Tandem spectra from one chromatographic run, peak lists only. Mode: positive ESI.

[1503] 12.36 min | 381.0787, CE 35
strong (>30%): 200.9870 218.9443 320.9203 362.9749
medium (5-30%): 110.9565 164.8870 183.1017 231.1163 233.1359 239.0501 259.0397 265.0966 290.1019 291.0956 315.2536 345.2812 362.2064

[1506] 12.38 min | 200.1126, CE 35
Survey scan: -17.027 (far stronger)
strong (>30%): 155.0880 172.0836 182.1364 183.1669
medium (5-30%): 95.9529 116.0334 146.9477 153.9860 158.8834 191.7742

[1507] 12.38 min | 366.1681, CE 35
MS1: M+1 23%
strong (>30%): 275.1995
medium (5-30%): 203.2076 204.2087 266.0984 285.3098 348.2242
weak (<5%): 121.0844 157.9208 180.1389 206.1554 250.2904 275.8541 277.3397 282.2103 300.3128 319.8779 337.9818 357.0567

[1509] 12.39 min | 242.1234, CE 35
strong (>30%): 223.9110
medium (5-30%): 153.8233 171.2090 181.0311 182.8756 186.0253 211.1371 215.2697

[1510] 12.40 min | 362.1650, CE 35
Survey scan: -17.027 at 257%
strong (>30%): 231.1431 232.1440
medium (5-30%): 142.9006 180.9539 243.1664 246.2465 261.0600 272.1548 301.1795 302.1222
weak (<5%): 130.9600 200.0509 217.1407 227.0222 262.1501 284.3030 317.9998 344.1366

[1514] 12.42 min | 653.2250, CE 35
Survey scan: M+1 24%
strong (>30%): 324.9752 491.0316
medium (5-30%): 288.7560 311.0116 324.3565 341.9515 342.9146 490.2084 504.7612
weak (<5%): 240.9227 306.3008 309.3224 322.3953 473.2106 486.7753 503.2703 512.5650 520.4753

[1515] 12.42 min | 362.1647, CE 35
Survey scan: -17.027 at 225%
strong (>30%): 231.2573 232.2577 301.1280
medium (5-30%): 143.0067 152.9171 163.9904 247.0536 261.2547 262.2443 272.2256 273.2531 284.2217 343.3846 344.1332
weak (<5%): 144.1634 172.0688 200.1658 347.3282

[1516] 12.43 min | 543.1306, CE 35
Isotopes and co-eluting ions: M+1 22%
strong (>30%): 381.0071
medium (5-30%): 363.1400
weak (<5%): 371.1108 372.1376

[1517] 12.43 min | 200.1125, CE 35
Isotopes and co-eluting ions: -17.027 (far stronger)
strong (>30%): 170.0187 182.1724 183.0720
medium (5-30%): 94.0538 98.0670 98.8965 108.9690 111.8711 113.0343 132.1046 134.9750 160.9800 171.1444 191.2162

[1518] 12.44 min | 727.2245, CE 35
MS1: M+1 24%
strong (>30%): 238.2130 382.0085 398.7706 565.0443 629.0501 707.8727

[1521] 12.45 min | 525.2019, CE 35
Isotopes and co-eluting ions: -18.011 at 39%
strong (>30%): 183.0419 240.1732 283.2222 344.3697 361.8284 363.2119 393.3643 443.3797 506.8798
medium (5-30%): 324.8698 488.9216

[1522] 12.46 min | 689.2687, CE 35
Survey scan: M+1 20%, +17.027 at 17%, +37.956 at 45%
strong (>30%): 516.7517
medium (5-30%): 347.1348 354.6792 435.2493 436.6667 451.2709 527.2842 528.3358 670.9490
weak (<5%): 258.1434 355.2806 506.3688 517.7366 532.3224

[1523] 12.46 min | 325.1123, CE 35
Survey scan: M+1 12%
strong (>30%): 268.2144
medium (5-30%): 162.9697 269.2535 288.9297
weak (<5%): 97.0037 126.8325 144.9784 212.0051 252.9464 259.0038 271.0226 288.3282 306.9183

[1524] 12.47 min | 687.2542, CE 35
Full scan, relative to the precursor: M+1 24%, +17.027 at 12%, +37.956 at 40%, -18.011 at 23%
strong (>30%): 343.3292 344.1980 347.1248 435.3648 488.7130 516.2037
medium (5-30%): 375.1100 486.9425 524.9815

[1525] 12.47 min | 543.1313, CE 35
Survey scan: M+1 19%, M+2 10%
strong (>30%): 381.0336
weak (<5%): 363.0624 371.9611

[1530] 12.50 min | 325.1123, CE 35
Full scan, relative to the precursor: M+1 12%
strong (>30%): 162.8305 268.1868 288.8992
medium (5-30%): 127.0260 144.8418 258.7636 269.1809 271.0102 288.1718 307.0260
weak (<5%): 96.9690 205.1230 212.1983 216.8205 223.0908 241.0277 246.9390 253.0848

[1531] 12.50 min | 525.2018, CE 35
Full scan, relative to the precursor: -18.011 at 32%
strong (>30%): 363.0237 443.8321
medium (5-30%): 181.2032 268.2817 285.1304 287.2443 363.8034 371.1133 489.0947 506.3660
weak (<5%): 444.4321

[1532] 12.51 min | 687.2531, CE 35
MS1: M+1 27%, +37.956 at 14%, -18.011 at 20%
strong (>30%): 363.3473 398.6614 516.1893 525.2138

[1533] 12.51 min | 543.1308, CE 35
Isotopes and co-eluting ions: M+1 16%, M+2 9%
strong (>30%): 381.0236
weak (<5%): 363.1112

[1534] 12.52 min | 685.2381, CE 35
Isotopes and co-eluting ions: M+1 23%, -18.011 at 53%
strong (>30%): 343.0749 503.5967 648.9682 666.5895
medium (5-30%): 288.9866 325.2067 344.2140 344.8161 505.1178 521.8090 522.6479 647.8893 669.4586

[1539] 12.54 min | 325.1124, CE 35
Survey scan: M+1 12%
strong (>30%): 162.8567 268.1541 271.0186 288.8426
medium (5-30%): 96.9436 126.9917 144.9767 253.0238 258.8603 269.2275 288.1681 306.9882
weak (<5%): 199.1150 205.0255 216.8801 223.0336 247.0776 257.9395

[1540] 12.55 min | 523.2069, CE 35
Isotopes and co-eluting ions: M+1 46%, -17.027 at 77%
strong (>30%): 363.2452 443.6613 444.3387 507.1131
medium (5-30%): 516.0725
weak (<5%): 181.0789 238.9457 409.3800 461.3051

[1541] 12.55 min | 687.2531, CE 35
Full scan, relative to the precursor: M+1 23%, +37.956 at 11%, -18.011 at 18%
strong (>30%): 507.2076 516.3908 525.1657 669.1567
medium (5-30%): 599.0691

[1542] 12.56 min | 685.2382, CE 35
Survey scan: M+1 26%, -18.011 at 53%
strong (>30%): 486.7316 522.6216 666.1485 667.5108
medium (5-30%): 314.8694 325.2726 343.3518 355.0004 432.3542 578.8633 613.1134 668.1993
weak (<5%): 523.3444

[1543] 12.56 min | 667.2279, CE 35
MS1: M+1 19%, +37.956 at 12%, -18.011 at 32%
strong (>30%): 324.9122 486.7750 648.7046
medium (5-30%): 254.8142 342.9003 504.8222 649.4785

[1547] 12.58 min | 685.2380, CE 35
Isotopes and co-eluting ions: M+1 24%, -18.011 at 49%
strong (>30%): 486.7458 522.6951
medium (5-30%): 325.2678 351.0104 356.7542 370.2430 371.0541 399.8985 404.9275 504.3406 538.9160 625.6581 666.4377 669.5040
weak (<5%): 307.0877

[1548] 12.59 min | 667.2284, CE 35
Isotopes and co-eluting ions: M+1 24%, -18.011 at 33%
strong (>30%): 648.6638 649.2984
medium (5-30%): 199.0969 289.1522 314.2994 321.0118 324.6898 382.4055 383.1320 486.9176 504.3922 621.1539
weak (<5%): 227.0942

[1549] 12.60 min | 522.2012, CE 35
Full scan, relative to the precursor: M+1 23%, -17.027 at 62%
strong (>30%): 257.0592 267.2007 283.2916 324.9974 360.2351 406.2965 504.4115

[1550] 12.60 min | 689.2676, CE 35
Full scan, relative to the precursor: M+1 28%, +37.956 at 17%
strong (>30%): 436.4971 516.5737 517.2261 527.1279
medium (5-30%): 495.2615 531.9078 671.3492
weak (<5%): 346.8721 451.0648 557.2852

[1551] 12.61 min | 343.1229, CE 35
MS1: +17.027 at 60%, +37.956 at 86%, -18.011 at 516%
strong (>30%): 162.9392 325.2367
medium (5-30%): 126.9082 145.0150 164.1171 180.9940 245.1150 270.7129 282.2776 283.2487 289.9160 307.0034 326.0010
weak (<5%): 109.0721 190.7957 243.2275 285.2131 306.0752

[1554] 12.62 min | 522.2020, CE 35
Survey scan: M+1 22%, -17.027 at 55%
strong (>30%): 312.3506 342.7528 350.3044 382.2623 406.2762 494.8434 504.8505
medium (5-30%): 503.6078

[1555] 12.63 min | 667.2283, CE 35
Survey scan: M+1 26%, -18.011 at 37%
strong (>30%): 487.0577 648.8326
medium (5-30%): 271.0513 372.2474 382.2560 433.1366 459.2582 504.5206 621.4573
weak (<5%): 334.8162

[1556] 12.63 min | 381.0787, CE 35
strong (>30%): 219.0474 362.1765 363.1717
medium (5-30%): 179.1345 200.9457 259.3073 290.1541 304.0667 309.3212 315.0634 335.2038 337.1838 344.1660 345.1874
weak (<5%): 161.0044 273.1466 287.1134 305.2032

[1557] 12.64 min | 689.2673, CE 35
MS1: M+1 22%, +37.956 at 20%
strong (>30%): 354.1489 436.0250 436.8681 527.1896 532.0292
medium (5-30%): 275.1390 280.1010 347.3394 354.7729 370.2023 399.0385 516.9753 590.2877 619.0377 671.2220
weak (<5%): 345.0605 431.1904 608.0272

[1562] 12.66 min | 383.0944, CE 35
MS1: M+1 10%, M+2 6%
strong (>30%): 220.8082 291.2798 365.0301
medium (5-30%): 118.8936 199.1453 201.0929 209.1919 258.0667 260.9952 292.0959 293.2951 337.2879 355.1244 359.2866 363.9803

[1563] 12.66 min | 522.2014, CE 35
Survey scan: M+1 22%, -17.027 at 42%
strong (>30%): 504.8720
medium (5-30%): 283.3304 312.9741 324.2841 324.9523 339.9675 347.3651 359.4208 391.0292 486.5949 502.3437 503.4672
weak (<5%): 487.3450

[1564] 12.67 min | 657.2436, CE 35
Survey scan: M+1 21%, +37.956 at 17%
strong (>30%): 297.0583 314.7660 494.8610
medium (5-30%): 381.2680 453.1138 475.2195 638.5374

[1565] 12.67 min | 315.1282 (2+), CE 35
strong (>30%): 271.2800 296.3132 297.2280 300.2454
medium (5-30%): 152.3639 153.0208 153.8145 164.8766 183.1974 188.8929 217.3737 245.3725 252.9049 255.3311 266.1921 273.0175 286.3958 299.3362

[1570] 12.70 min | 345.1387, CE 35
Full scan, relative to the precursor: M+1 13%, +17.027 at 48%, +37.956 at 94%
strong (>30%): 183.0519
medium (5-30%): 130.9813 147.0010 165.0275 215.0471 327.2953
weak (<5%): 107.0778 134.9820 197.1514 243.0991 267.2901 299.2012 301.3367 309.3163 313.2553 317.0331 325.9255

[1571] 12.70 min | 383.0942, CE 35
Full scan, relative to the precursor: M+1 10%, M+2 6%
strong (>30%): 220.9789 237.0624 283.1855 292.2817 337.0618 365.1862
medium (5-30%): 117.1480 161.1510 217.1822 231.0867 234.9588 290.9786 301.0590 316.8609 325.3156 347.1416

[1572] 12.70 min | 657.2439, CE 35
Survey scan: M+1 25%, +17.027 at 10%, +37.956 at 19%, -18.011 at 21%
strong (>30%): 315.0179
medium (5-30%): 248.8987 297.0188 325.3702 346.6735 374.9395 418.6611 447.3177 466.7085 485.5684 505.5432 522.8612 638.8587
weak (<5%): 620.9459 640.4173

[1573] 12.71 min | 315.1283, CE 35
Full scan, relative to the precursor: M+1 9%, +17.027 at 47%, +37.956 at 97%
strong (>30%): 152.8348 296.3570 297.2114
medium (5-30%): 117.0284 135.1250 140.9897 171.0059 189.0469 225.2087 255.0580 271.1202 273.2299 300.0932
weak (<5%): 164.9561 180.9271 183.0652 209.1193 269.1585

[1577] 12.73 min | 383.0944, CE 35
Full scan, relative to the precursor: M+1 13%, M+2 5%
strong (>30%): 221.0522 237.1452 336.3449 346.2734 365.1376
medium (5-30%): 146.9745 193.0076 201.0483 209.0242 218.8764 263.0659 297.0468 310.7476 313.0180 321.2333 347.0548 354.4108 355.3795

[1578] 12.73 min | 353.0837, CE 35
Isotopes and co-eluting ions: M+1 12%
strong (>30%): 237.2672 283.1398 335.2024
medium (5-30%): 123.0859 131.1395 149.1051 175.2149 218.9512 230.9524 267.0435 282.1262 288.2513 289.1810 297.1531 301.9743 307.1226 310.3108 317.1435

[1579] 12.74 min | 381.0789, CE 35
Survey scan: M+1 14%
strong (>30%): 290.0708 363.1248
medium (5-30%): 178.9993 183.0575 200.9898 208.9948 218.8665 233.1981 235.0294 247.2826 258.0836 259.3141 291.1236 310.0566 317.2472 321.2590 335.3960 345.1807

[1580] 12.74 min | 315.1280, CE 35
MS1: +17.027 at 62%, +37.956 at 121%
strong (>30%): 153.0589 296.3544 296.9573
medium (5-30%): 117.0191 164.8451 183.0602 194.9056 217.1158 255.0963 269.0418 271.0781 273.2759 287.2322 300.0167
weak (<5%): 134.9980 149.1834 171.0853 225.1756

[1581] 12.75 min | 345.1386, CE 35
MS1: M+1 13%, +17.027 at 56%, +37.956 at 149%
strong (>30%): 183.0244
medium (5-30%): 130.9677 146.9939 165.0107 214.9227 242.9706 327.2294
weak (<5%): 123.0625 128.9459 135.1363 140.9701 148.9639 197.0535 257.2649 283.0898 284.9127 298.8565 316.3606

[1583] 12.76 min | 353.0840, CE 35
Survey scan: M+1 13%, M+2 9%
strong (>30%): 255.3158 281.1218 293.2804 311.2567 335.0797
medium (5-30%): 131.1672 133.0494 135.1015 169.0692 187.0634 190.0930 223.1847 239.2986 263.0192 275.1755 277.1497 291.1632 337.2764

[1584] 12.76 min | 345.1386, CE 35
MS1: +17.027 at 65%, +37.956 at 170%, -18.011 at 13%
strong (>30%): 182.9571
medium (5-30%): 131.0391 147.0540 164.9563 239.2349 243.0175 309.1999 316.9972 326.7772
weak (<5%): 122.9507 135.1282 214.8485 255.1137 257.1418 267.0855 268.7391 273.2514 283.1208

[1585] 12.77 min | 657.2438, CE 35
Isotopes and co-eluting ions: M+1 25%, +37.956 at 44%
strong (>30%): 314.9899
medium (5-30%): 344.9329 464.7593 495.2441 579.1478 620.6445
weak (<5%): 296.6939 323.2367 417.2193 476.2693

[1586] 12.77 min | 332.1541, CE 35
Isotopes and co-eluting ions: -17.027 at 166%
strong (>30%): 153.0050 313.3743 314.2385 314.8920
medium (5-30%): 170.0442 288.2177 296.0416 296.9328
weak (<5%): 105.9854 197.1402 253.0706 254.0040 255.0408 260.2604 272.1219 273.1208 274.9218 303.3267

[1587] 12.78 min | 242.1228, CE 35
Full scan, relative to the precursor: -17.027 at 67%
strong (>30%): 182.9743 224.1171
medium (5-30%): 79.9048 99.0155 108.0858 108.9720 129.9953 135.0946 140.8169 172.1440 176.8124 181.8359 196.2456 198.2082 199.9702
weak (<5%): 169.0493 194.0512 213.1664

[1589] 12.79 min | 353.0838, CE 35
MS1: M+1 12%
strong (>30%): 307.2539 311.3060 335.1840
medium (5-30%): 112.9555 115.0665 121.0504 174.8771 189.0609 204.9478 207.0142 220.8573 274.9221 293.2386 296.2880 309.0223 317.0353 325.3432 337.3851

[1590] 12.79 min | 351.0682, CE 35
strong (>30%): 333.2491
medium (5-30%): 130.8618 141.1580 173.0210 187.0761 223.2469 235.1376 239.2813 251.0308 257.1078 259.0612 260.3093 263.1961 271.0529 291.3177 315.1351 321.3759 332.3467

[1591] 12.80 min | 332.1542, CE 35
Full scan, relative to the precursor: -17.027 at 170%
strong (>30%): 152.9236 314.1456 314.9023
medium (5-30%): 254.9370 295.9260 297.0326 313.3805
weak (<5%): 105.9587 126.8341 161.1630 183.0498 227.0305 253.0546 272.3179 277.7051 287.2202 288.1699 300.1037

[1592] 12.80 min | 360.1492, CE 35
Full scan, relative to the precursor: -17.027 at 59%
strong (>30%): 325.0667
medium (5-30%): 289.0322 342.2502 342.9805
weak (<5%): 202.1361 230.1660 247.3092 270.3334 300.2089 307.1558 313.2873 317.3266 318.2323 332.3595

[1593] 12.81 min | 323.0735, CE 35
strong (>30%): 193.1028 305.2728
medium (5-30%): 117.0689 131.0936 140.8479 149.0810 175.0487 191.0178 230.1602 245.0598 247.1172 258.0518 277.0371 286.0038 287.2125 295.1518 295.9950
weak (<5%): 308.2577

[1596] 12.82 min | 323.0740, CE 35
strong (>30%): 130.9402 193.0408 287.1646 304.1188 305.1058
medium (5-30%): 135.0295 140.9705 149.0156 163.1708 188.8546 207.1453 229.0274 230.2047 239.1170 247.0781 249.1429 276.8812 279.2354

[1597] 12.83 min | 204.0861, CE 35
strong (>30%): 59.9518 114.0051 125.8964 145.0575 156.0071 167.9802 186.0410
medium (5-30%): 84.0655 84.9262 95.9544 96.9339 126.9696 138.0760 144.0331 149.9707 161.9919 187.0386
weak (<5%): 158.1244

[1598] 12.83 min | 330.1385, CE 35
strong (>30%): 295.0728 312.7589
medium (5-30%): 258.0774 258.9362
weak (<5%): 105.8470 115.0190 149.9570 240.7820 277.0500 311.2640 312.0909 315.3898

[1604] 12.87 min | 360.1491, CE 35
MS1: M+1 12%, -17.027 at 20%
strong (>30%): 324.9582 342.3484
medium (5-30%): 144.9506 180.8894 258.8536 300.2054 315.6635 324.0860 341.3047 343.1518
weak (<5%): 162.8581 183.0279 196.1497 230.0471 254.2208 276.1131 284.7047 318.9143

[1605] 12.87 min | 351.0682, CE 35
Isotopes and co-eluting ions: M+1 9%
strong (>30%): 187.0889 189.1158 307.2666 322.3137 333.0488
medium (5-30%): 109.0373 171.0145 178.1176 207.1309 218.1845 220.9366 258.9196 263.1775 282.2063 290.8545 295.8051 300.2917 323.1795

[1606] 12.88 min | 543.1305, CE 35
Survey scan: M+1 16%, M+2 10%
strong (>30%): 381.0948
weak (<5%): 363.0914

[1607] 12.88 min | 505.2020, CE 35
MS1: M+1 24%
strong (>30%): 163.0057
weak (<5%): 161.0672 255.1342 312.8610 325.3646 333.8471 342.7402 344.8240 362.2988 369.2245 459.2272 487.0974

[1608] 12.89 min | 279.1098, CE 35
strong (>30%): 148.9666
medium (5-30%): 130.9420
weak (<5%): 85.0227 243.1261 261.1936

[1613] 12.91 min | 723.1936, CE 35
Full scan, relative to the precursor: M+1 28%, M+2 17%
strong (>30%): 336.7873 351.2158 470.8119 560.9655

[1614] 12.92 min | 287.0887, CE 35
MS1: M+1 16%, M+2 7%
strong (>30%): 124.9126

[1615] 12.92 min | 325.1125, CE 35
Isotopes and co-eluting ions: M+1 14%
strong (>30%): 268.0887 289.0674
medium (5-30%): 126.8909 144.9341 162.9168 259.0245 269.1760 270.9014 307.0614
weak (<5%): 96.9689 199.0974 212.1617 216.8843 222.8338 229.0880 247.0199 253.0696 257.7668

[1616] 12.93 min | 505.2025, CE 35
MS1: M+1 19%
strong (>30%): 163.0643
medium (5-30%): 324.8874 342.2432 487.2027
weak (<5%): 161.8832 309.3681 310.2859 459.4157

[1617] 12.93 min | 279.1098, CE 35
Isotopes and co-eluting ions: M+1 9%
strong (>30%): 131.0311 148.9702
weak (<5%): 84.9926 261.1705

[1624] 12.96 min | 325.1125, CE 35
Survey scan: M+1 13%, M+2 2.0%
strong (>30%): 288.7930
medium (5-30%): 126.9692 145.0271 162.9106 253.0262 258.7509 268.1344 269.2439 270.9594 307.0087
weak (<5%): 96.9657 109.0328 199.0527 216.8943 223.0465 229.0305 240.9756 247.0182

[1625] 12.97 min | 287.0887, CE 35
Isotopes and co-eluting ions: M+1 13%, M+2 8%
strong (>30%): 124.9051

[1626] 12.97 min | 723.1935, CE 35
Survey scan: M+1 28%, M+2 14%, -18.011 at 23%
strong (>30%): 218.7846 389.6937 441.0269 499.1860

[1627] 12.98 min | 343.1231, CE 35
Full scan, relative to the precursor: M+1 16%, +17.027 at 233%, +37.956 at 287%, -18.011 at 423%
strong (>30%): 324.3417 325.2101
medium (5-30%): 171.1960 222.9996 264.9506 278.9509 282.8737
weak (<5%): 210.2297 260.3051 284.9984 299.1734 326.8110

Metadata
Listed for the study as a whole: Petroselinum crispum, blank sample
Acquired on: LTQ-FT (Thermo Fisher Scientific)
Sample: tissue: shoot; treatment: greenhouse grown, 15N labeled; cultivar: Paramount; organism: Petroselinum crispum
Dataset: LC-MS analysis of parsley
